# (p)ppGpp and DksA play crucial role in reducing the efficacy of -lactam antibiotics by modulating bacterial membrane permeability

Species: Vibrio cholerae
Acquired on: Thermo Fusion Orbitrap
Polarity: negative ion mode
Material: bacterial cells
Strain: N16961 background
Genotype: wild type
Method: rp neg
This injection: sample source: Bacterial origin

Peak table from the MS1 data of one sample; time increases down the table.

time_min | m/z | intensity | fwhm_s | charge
1.62 | 290.945 | 8.4e3 | 12 | -
1.62 | 149.045 | 7.7e3 | 12 | -
1.62 | 405.029 | 6.9e3 | 7 | -
1.62 | 274.972 | 6.8e3 | 16 | -
1.62 | 425.912 | 5.3e3 | 11 | -
1.62 | 319.984 | 5.1e3 | 9 | -
1.62 | 270.961 | 4.9e3 | 12 | -
1.62 | 163.040 | 4.8e3 | 12 | -
1.62 | 276.929 | 4.5e3 | 9 | -
1.62 | 218.876 | 4.3e3 | 14 | -
1.62 | 92.928 | 4.1e3 | 35 | -
1.62 | 267.929 | 3.9e3 | 12 | -
1.62 | 250.976 | 3.8e3 | 9 | -
1.62 | 203.844 | 3.8e3 | 32 | -
1.62 | 334.880 | 3.3e3 | 21 | -
1.62 | 168.887 | 3.0e3 | 18 | -
1.64 | 280.989 | 2.4e4 | 16 | -
1.64 | 144.923 | 1.6e4 | 120 | -
1.64 | 216.880 | 1.6e4 | 28 | -
1.64 | 260.162 | 1.3e4 | 19 | -
1.64 | 248.979 | 1.1e4 | 14 | -
1.64 | 362.875 | 9.5e3 | 133 | -
1.64 | 199.941 | 9.1e3 | 12 | -
1.64 | 285.942 | 6.7e3 | 11 | -
1.64 | 320.904 | 6.1e3 | 18 | -
1.64 | 102.933 | 6.0e3 | 110 | -
1.64 | 348.977 | 5.4e3 | 14 | -
1.64 | 435.958 | 5.3e3 | 11 | -
1.64 | 306.927 | 5.2e3 | 12 | -
1.64 | 261.942 | 5.0e3 | 14 | -
1.64 | 688.111 | 4.9e3 | 16 | -
1.64 | 434.859 | 4.9e3 | 14 | -
1.64 | 232.988 | 4.5e3 | 16 | -
1.64 | 245.114 | 4.2e3 | 11 | -
1.64 | 180.982 | 3.2e3 | 14 | -
1.64 | 192.933 | 3.1e3 | 18 | -
1.67 | 169.012 | 1.2e4 | 28 | -
1.67 | 173.550 | 6.2e3 | 25 | -
1.67 | 138.907 | 3.4e3 | 18 | -
1.67 | 106.944 | 3.4e3 | 21 | -
1.67 | 244.885 | 3.4e3 | 25 | -
1.67 | 257.955 | 2.9e3 | 9 | -
1.70 | 163.941 | 1.7e4 | 172 | -
1.70 | 273.121 | 1.7e4 | 21 | -
1.70 | 203.937 | 1.0e4 | 150 | -
1.70 | 242.888 | 1.0e4 | 35 | -
1.70 | 219.863 | 7.4e3 | 44 | -
1.70 | 223.840 | 6.6e3 | 48 | -
1.70 | 133.050 | 6.3e3 | 7 | -
1.70 | 295.905 | 5.6e3 | 42 | -
1.70 | 266.851 | 5.5e3 | 19 | -
1.70 | 342.825 | 4.7e3 | 110 | -
1.70 | 244.986 | 4.0e3 | 11 | -
1.70 | 232.915 | 3.7e3 | 27 | -
1.70 | 181.917 | 3.4e3 | 14 | -
1.70 | 159.894 | 2.5e3 | 11 | -
1.73 | 257.914 | 2.7e4 | 165 | -
1.73 | 229.874 | 2.7e4 | 51 | -
1.73 | 179.936 | 2.0e4 | 157 | -
1.73 | 173.009 | 2.0e4 | 27 | -
1.73 | 356.831 | 8.7e3 | 83 | -
1.73 | 192.990 | 8.1e3 | 9 | -
1.73 | 132.923 | 8.0e3 | 76 | -
1.73 | 372.070 | 7.2e3 | 27 | -
1.73 | 490.817 | 5.8e3 | 71 | -
1.73 | 343.867 | 4.4e3 | 27 | -
1.73 | 291.865 | 4.1e3 | 9 | -
1.73 | 288.877 | 3.9e3 | 7 | -
1.73 | 246.864 | 3.8e3 | 50 | -
1.76 | 275.880 | 2.4e4 | 53 | -
1.76 | 271.006 | 2.2e4 | 11 | -
1.76 | 224.921 | 1.5e4 | 140 | -
1.76 | 181.037 | 1.4e4 | 11 | -
1.76 | 136.028 | 1.4e4 | 9 | -
1.76 | 220.009 | 1.2e4 | 11 | -
1.76 | 347.941 | 1.2e4 | 9 | -
1.76 | 231.871 | 1.0e4 | 48 | -
1.76 | 92.025 | 9.8e3 | 9 | -
1.76 | 325.959 | 9.2e3 | 9 | -
1.76 | 260.977 | 7.3e3 | 9 | -
1.76 | 234.956 | 6.7e3 | 7 | -
1.76 | 287.996 | 6.4e3 | 7 | -
1.76 | 171.008 | 5.9e3 | 7 | -
1.76 | 240.903 | 5.6e3 | 94 | -
1.76 | 324.846 | 4.6e3 | 44 | -
1.76 | 147.963 | 4.5e3 | 50 | -
1.76 | 102.028 | 4.2e3 | 19 | -
1.76 | 304.909 | 3.4e3 | 16 | -
1.76 | 501.912 | 2.7e3 | 14 | -
1.76 | 268.848 | 2.6e3 | 12 | -
1.79 | 196.023 | 2.4e4 | 12 | -
1.79 | 125.873 | 2.1e4 | 48 | -
1.79 | 90.995 | 1.2e4 | 51 | -
1.79 | 98.956 | 1.0e4 | 115 | -
1.79 | 213.013 | 8.5e3 | 12 | -
1.79 | 279.954 | 7.2e3 | 9 | -
1.79 | 148.939 | 6.5e3 | 76 | -
1.79 | 327.859 | 5.0e3 | 39 | -
1.79 | 227.960 | 4.9e3 | 7 | -
1.79 | 370.886 | 3.8e3 | 21 | -
1.79 | 231.099 | 3.7e3 | 14 | -
1.79 | 246.965 | 3.3e3 | 18 | -
1.79 | 104.928 | 3.1e3 | 11 | -
1.82 | 352.854 | 3.0e4 | 156 | -
1.82 | 150.983 | 1.4e4 | 34 | -
1.82 | 127.870 | 1.4e4 | 46 | -
1.82 | 272.958 | 1.3e4 | 12 | -
1.82 | 277.877 | 9.0e3 | 46 | -
1.82 | 208.935 | 8.7e3 | 108 | -
1.82 | 208.932 | 5.7e3 | 138 | -
1.82 | 113.061 | 5.2e3 | 41 | -
1.82 | 209.949 | 5.0e3 | 46 | -
1.82 | 213.873 | 4.2e3 | 42 | -
1.82 | 163.913 | 3.3e3 | 27 | -
1.85 | 116.035 | 2.8e4 | 48 | -
1.85 | 209.834 | 1.9e4 | 50 | -
1.85 | 247.046 | 1.8e4 | 16 | -
1.85 | 420.841 | 1.4e4 | 51 | -
1.85 | 320.864 | 7.4e3 | 97 | -
1.85 | 288.120 | 7.3e3 | 11 | -
1.85 | 289.886 | 6.9e3 | 55 | -
1.85 | 238.932 | 4.9e3 | 27 | -
1.85 | 153.868 | 4.1e3 | 16 | -
1.85 | 333.938 | 4.0e3 | 21 | -
1.85 | 410.813 | 3.4e3 | 21 | -
1.85 | 150.934 | 3.2e3 | 32 | -
1.85 | 226.900 | 3.1e3 | 12 | -
1.85 | 511.853 | 2.9e3 | 18 | -
1.88 | 128.959 | 2.3e4 | 134 | -
1.88 | 492.806 | 5.1e3 | 27 | -
1.88 | 265.951 | 5.1e3 | 37 | -
1.88 | 228.049 | 4.0e3 | 7 | -
1.88 | 391.888 | 3.9e3 | 37 | -
1.88 | 330.899 | 3.7e3 | 30 | -
1.88 | 157.863 | 3.6e3 | 30 | -
1.91 | 277.937 | 1.7e4 | 11 | -
1.91 | 355.914 | 8.5e3 | 9 | -
1.91 | 133.050 | 6.7e3 | 9 | -
1.91 | 115.015 | 5.1e3 | 228 | -
1.91 | 282.916 | 4.8e3 | 9 | -
1.91 | 330.131 | 4.2e3 | 7 | -
1.94 | 305.932 | 3.2e4 | 11 | -
1.94 | 159.030 | 2.4e4 | 16 | -
1.94 | 172.962 | 2.1e4 | 11 | -
1.94 | 161.009 | 1.6e4 | 12 | -
1.94 | 275.845 | 1.6e4 | 9 | -
1.94 | 250.979 | 1.4e4 | 11 | -
1.94 | 245.895 | 1.3e4 | 21 | -
1.94 | 277.842 | 1.3e4 | 9 | -
1.94 | 231.015 | 1.2e4 | 7 | -
1.94 | 327.914 | 1.2e4 | 11 | -
1.94 | 214.929 | 1.1e4 | 9 | -
1.94 | 252.997 | 1.1e4 | 7 | -
1.94 | 260.934 | 9.3e3 | 7 | -
1.94 | 285.874 | 7.3e3 | 9 | -
1.94 | 296.915 | 6.8e3 | 9 | -
1.94 | 350.858 | 5.9e3 | 51 | -
1.94 | 201.906 | 5.8e3 | 129 | -
1.94 | 267.895 | 5.8e3 | 7 | -
1.94 | 276.978 | 5.6e3 | 7 | -
1.94 | 116.921 | 4.9e3 | 99 | -
1.94 | 118.933 | 4.6e3 | 23 | -
1.94 | 194.856 | 3.2e3 | 9 | -
1.94 | 304.914 | 3.2e3 | 16 | -
1.97 | 335.857 | 9.5e3 | 9 | -
1.97 | 244.962 | 8.8e3 | 9 | -
1.97 | 145.942 | 8.7e3 | 78 | -
1.97 | 248.983 | 8.3e3 | 9 | -
1.97 | 220.147 | 6.2e3 | 145 | -
1.97 | 395.901 | 5.9e3 | 9 | -
1.97 | 182.919 | 5.5e3 | 42 | -
1.97 | 287.871 | 4.8e3 | 9 | -
1.97 | 392.868 | 3.8e3 | 18 | -
1.97 | 292.870 | 3.2e3 | 18 | -
1.97 | 257.919 | 2.7e3 | 18 | -
2.00 | 137.035 | 1.2e4 | 12 | -
2.00 | 219.931 | 6.3e3 | 87 | -
2.00 | 230.956 | 5.5e3 | 53 | -
2.00 | 237.908 | 5.3e3 | 53 | -
2.00 | 297.901 | 4.7e3 | 35 | -
2.00 | 189.040 | 3.9e3 | 7 | -
2.00 | 94.995 | 3.2e3 | 27 | -
2.00 | 254.921 | 2.7e3 | 9 | -
2.03 | 236.927 | 1.4e4 | 173 | -
2.03 | 443.865 | 8.0e3 | 39 | -
2.03 | 211.914 | 5.6e3 | 48 | -
2.03 | 378.919 | 4.7e3 | 48 | -
2.03 | 316.875 | 4.3e3 | 21 | -
2.03 | 536.822 | 3.8e3 | 9 | -
2.03 | 134.988 | 3.8e3 | 34 | -
2.03 | 91.235 | 3.7e3 | 9 | -
2.06 | 267.999 | 3.0e4 | 9 | -
2.06 | 91.014 | 2.2e4 | 7 | -
2.06 | 314.005 | 2.2e4 | 9 | -
2.06 | 90.993 | 1.8e4 | 23 | -
2.06 | 390.940 | 9.2e3 | 7 | -
2.06 | 335.987 | 8.1e3 | 9 | -
2.06 | 345.942 | 7.9e3 | 7 | -
2.06 | 309.013 | 7.5e3 | 9 | -
2.06 | 76.012 | 7.3e3 | 165 | -
2.06 | 228.007 | 6.6e3 | 7 | -
2.06 | 411.881 | 4.5e3 | 25 | -
2.06 | 403.879 | 4.4e3 | 41 | -
2.06 | 343.994 | 3.8e3 | 9 | -
2.06 | 291.884 | 3.4e3 | 9 | -
2.09 | 398.048 | 1.3e4 | 18 | -
2.09 | 187.873 | 1.1e4 | 12 | -
2.09 | 188.056 | 9.8e3 | 9 | -
2.09 | 365.884 | 9.1e3 | 58 | -
2.09 | 161.850 | 8.5e3 | 46 | -
2.09 | 215.104 | 8.0e3 | 16 | -
2.09 | 330.995 | 6.9e3 | 7 | -
2.09 | 373.210 | 6.6e3 | 14 | -
2.09 | 263.856 | 4.4e3 | 11 | -
2.09 | 286.908 | 4.3e3 | 46 | -
2.09 | 305.861 | 4.1e3 | 19 | -
2.09 | 228.905 | 4.0e3 | 7 | -
2.09 | 168.949 | 3.1e3 | 7 | -
2.12 | 236.930 | 2.4e4 | 200 | -
2.12 | 283.913 | 5.6e3 | 57 | -
2.12 | 331.059 | 4.0e3 | 12 | -
2.12 | 135.031 | 4.0e3 | 18 | -
2.12 | 160.893 | 3.4e3 | 55 | -
2.12 | 94.925 | 2.9e3 | 9 | -
2.15 | 91.014 | 1.9e4 | 28 | -
2.18 | 311.924 | 3.0e4 | 11 | -
2.18 | 232.988 | 2.6e4 | 11 | -
2.18 | 247.046 | 2.4e4 | 16 | -
2.18 | 274.976 | 1.6e4 | 12 | -
2.18 | 218.945 | 1.6e4 | 7 | -
2.18 | 278.932 | 1.5e4 | 11 | -
2.18 | 176.975 | 1.5e4 | 7 | -
2.18 | 199.942 | 8.7e3 | 7 | -
2.18 | 265.919 | 8.4e3 | 7 | -
2.18 | 203.000 | 6.0e3 | 7 | -
2.18 | 244.985 | 3.9e3 | 16 | -
2.21 | 206.915 | 2.9e4 | 7 | -
2.21 | 200.972 | 2.6e4 | 11 | -
2.21 | 279.010 | 2.6e4 | 7 | -
2.21 | 281.855 | 2.5e4 | 9 | -
2.21 | 233.947 | 2.5e4 | 11 | -
2.21 | 251.913 | 2.3e4 | 11 | -
2.21 | 284.932 | 1.7e4 | 11 | -
2.21 | 90.993 | 1.7e4 | 12 | -
2.21 | 204.993 | 1.7e4 | 11 | -
2.21 | 300.992 | 1.6e4 | 7 | -
2.21 | 257.948 | 1.5e4 | 9 | 1
2.21 | 355.945 | 1.3e4 | 7 | -
2.21 | 236.969 | 1.2e4 | 7 | -
2.21 | 268.959 | 1.2e4 | 9 | -
2.21 | 288.966 | 1.2e4 | 7 | -
2.21 | 301.896 | 1.2e4 | 9 | -
2.21 | 233.934 | 1.1e4 | 9 | -
2.21 | 223.979 | 1.1e4 | 9 | -
2.21 | 172.954 | 9.8e3 | 7 | -
2.21 | 196.960 | 9.7e3 | 7 | -
2.21 | 282.841 | 9.0e3 | 14 | -
2.21 | 379.912 | 8.9e3 | 7 | -
2.21 | 378.870 | 8.3e3 | 7 | -
2.21 | 236.978 | 8.0e3 | 7 | -
2.21 | 286.932 | 7.4e3 | 9 | -
2.21 | 423.933 | 7.3e3 | 7 | -
2.21 | 220.940 | 7.2e3 | 7 | -
2.21 | 253.910 | 7.1e3 | 9 | -
2.21 | 298.931 | 6.7e3 | 7 | -
2.21 | 342.964 | 6.3e3 | 7 | -
2.21 | 391.900 | 6.2e3 | 12 | -
2.21 | 342.006 | 5.6e3 | 7 | -
2.21 | 352.919 | 5.6e3 | 9 | -
2.21 | 252.982 | 5.0e3 | 7 | -
2.21 | 268.903 | 4.7e3 | 7 | -
2.21 | 325.935 | 4.2e3 | 9 | -
2.21 | 82.066 | 4.2e3 | 9 | -
2.21 | 303.893 | 3.3e3 | 7 | -
2.21 | 234.934 | 3.1e3 | 16 | -
2.23 | 329.929 | 2.6e4 | 11 | -
2.23 | 199.805 | 2.6e4 | 37 | -
2.23 | 216.877 | 2.3e4 | 117 | -
2.23 | 325.089 | 1.9e4 | 11 | -
2.23 | 241.899 | 1.5e4 | 62 | -
2.23 | 282.971 | 1.0e4 | 11 | -
2.23 | 226.016 | 9.7e3 | 12 | -
2.23 | 397.917 | 9.0e3 | 11 | -
2.23 | 186.898 | 7.0e3 | 57 | -
2.23 | 159.887 | 6.3e3 | 55 | -
2.23 | 201.802 | 6.1e3 | 25 | -
2.23 | 261.813 | 5.7e3 | 12 | -
2.23 | 298.070 | 5.5e3 | 12 | -
2.23 | 169.834 | 4.2e3 | 25 | -
2.23 | 168.887 | 3.7e3 | 19 | -
2.23 | 68.996 | 2.7e3 | 16 | -
2.26 | 308.099 | 1.8e4 | 14 | -
2.26 | 126.056 | 1.0e4 | 14 | -
2.26 | 161.876 | 5.5e3 | 76 | -
2.26 | 192.933 | 3.4e3 | 28 | -
2.29 | 115.040 | 2.5e4 | 149 | -
2.29 | 144.030 | 1.1e4 | 11 | -
2.29 | 262.094 | 6.0e3 | 14 | -
2.29 | 278.853 | 3.9e3 | 25 | -
2.29 | 246.965 | 3.9e3 | 12 | -
2.29 | 140.035 | 3.4e3 | 37 | -
2.29 | 291.865 | 2.8e3 | 14 | -
2.32 | 219.863 | 7.7e3 | 55 | -
2.32 | 134.988 | 5.6e3 | 159 | -
2.32 | 554.124 | 5.6e3 | 12 | -
2.32 | 100.004 | 5.4e3 | 74 | -
2.32 | 189.040 | 5.0e3 | 11 | -
2.32 | 118.932 | 2.9e3 | 16 | -
2.32 | 501.912 | 2.7e3 | 21 | -
2.35 | 134.865 | 3.3e4 | 127 | -
2.35 | 221.843 | 3.0e4 | 230 | -
2.35 | 127.870 | 1.2e4 | 28 | -
2.35 | 231.871 | 1.1e4 | 48 | -
2.35 | 328.904 | 9.9e3 | 19 | -
2.35 | 199.899 | 9.5e3 | 64 | -
2.35 | 136.894 | 4.7e3 | 19 | -
2.35 | 286.908 | 4.2e3 | 67 | -
2.35 | 330.899 | 4.0e3 | 23 | -
2.35 | 311.852 | 4.0e3 | 30 | -
2.35 | 369.844 | 2.7e3 | 28 | -
2.38 | 303.914 | 3.4e4 | 165 | -
2.38 | 136.863 | 1.6e4 | 62 | -
2.38 | 143.935 | 1.1e4 | 101 | -
2.38 | 256.893 | 7.2e3 | 96 | -
2.38 | 488.829 | 6.9e3 | 74 | -
2.38 | 114.990 | 5.7e3 | 28 | -
2.38 | 283.913 | 5.7e3 | 35 | -
2.38 | 186.934 | 4.1e3 | 21 | -
2.38 | 460.856 | 3.7e3 | 11 | -
2.38 | 377.844 | 3.2e3 | 16 | -
2.38 | 123.020 | 2.8e3 | 11 | -
2.41 | 275.919 | 1.0e4 | 101 | -
2.41 | 187.874 | 9.2e3 | 99 | -
2.41 | 144.943 | 8.6e3 | 71 | -
2.41 | 424.818 | 8.5e3 | 90 | -
2.41 | 492.806 | 6.1e3 | 23 | -
2.41 | 209.935 | 5.2e3 | 87 | -
2.41 | 336.859 | 3.8e3 | 14 | -
2.41 | 150.934 | 3.4e3 | 23 | -
2.41 | 278.903 | 2.8e3 | 12 | -
2.41 | 313.938 | 2.5e3 | 21 | -
2.44 | 119.947 | 2.7e4 | 87 | -
2.44 | 90.993 | 1.9e4 | 18 | -
2.44 | 180.067 | 1.0e4 | 11 | -
2.44 | 189.871 | 8.4e3 | 71 | -
2.44 | 297.901 | 6.3e3 | 19 | -
2.44 | 137.899 | 5.7e3 | 127 | -
2.44 | 207.976 | 5.5e3 | 73 | -
2.44 | 168.949 | 5.2e3 | 21 | -
2.44 | 147.940 | 4.3e3 | 37 | -
2.44 | 342.987 | 4.2e3 | 9 | -
2.44 | 446.906 | 3.8e3 | 19 | -
2.44 | 269.907 | 2.4e3 | 11 | -
2.44 | 365.849 | 2.3e3 | 16 | -
2.47 | 353.896 | 1.5e4 | 103 | -
2.47 | 130.051 | 1.1e4 | 303 | -
2.47 | 142.996 | 1.0e4 | 150 | -
2.47 | 91.235 | 6.9e3 | 41 | -
2.47 | 112.004 | 3.9e3 | 39 | -
2.47 | 257.918 | 3.5e3 | 14 | -
2.47 | 181.917 | 3.5e3 | 7 | -
2.47 | 414.790 | 3.4e3 | 19 | -
2.47 | 291.884 | 3.2e3 | 14 | -
2.47 | 244.986 | 3.0e3 | 9 | -
2.50 | 117.929 | 3.5e4 | 37 | -
2.50 | 248.054 | 1.7e4 | 12 | -
2.50 | 387.985 | 1.0e4 | 12 | -
2.50 | 316.042 | 5.1e3 | 9 | -
2.50 | 209.004 | 4.4e3 | 55 | -
2.50 | 110.025 | 4.0e3 | 21 | -
2.50 | 170.944 | 3.4e3 | 9 | -
2.50 | 130.944 | 3.3e3 | 18 | -
2.50 | 163.040 | 3.2e3 | 11 | -
2.50 | 608.080 | 2.7e3 | 16 | -
2.50 | 106.944 | 2.2e3 | 12 | -
2.53 | 275.010 | 2.0e4 | 9 | -
2.53 | 311.050 | 1.6e4 | 12 | -
2.53 | 276.018 | 1.4e4 | 9 | -
2.53 | 379.037 | 6.7e3 | 9 | -
2.53 | 278.018 | 4.2e3 | 7 | -
2.53 | 338.859 | 3.8e3 | 21 | -
2.53 | 362.941 | 3.8e3 | 21 | -
2.53 | 452.923 | 3.8e3 | 23 | -
2.53 | 511.792 | 3.7e3 | 9 | -
2.53 | 367.907 | 3.5e3 | 25 | -
2.53 | 287.906 | 3.3e3 | 23 | -
2.53 | 309.880 | 2.7e3 | 23 | -
2.56 | 146.961 | 1.1e4 | 147 | -
2.56 | 212.885 | 5.2e3 | 126 | -
2.56 | 172.098 | 2.6e3 | 12 | -
2.56 | 190.018 | 2.4e3 | 9 | -
2.56 | 524.940 | 2.4e3 | 11 | -
2.59 | 141.056 | 1.4e4 | 21 | -
2.59 | 91.011 | 1.2e4 | 32 | -
2.59 | 251.017 | 1.2e4 | 23 | -
2.59 | 307.896 | 5.6e3 | 94 | -
2.59 | 125.024 | 2.6e3 | 11 | -
2.62 | 146.923 | 2.8e4 | 60 | -
2.62 | 185.046 | 1.2e4 | 21 | -
2.62 | 162.893 | 4.7e3 | 108 | -
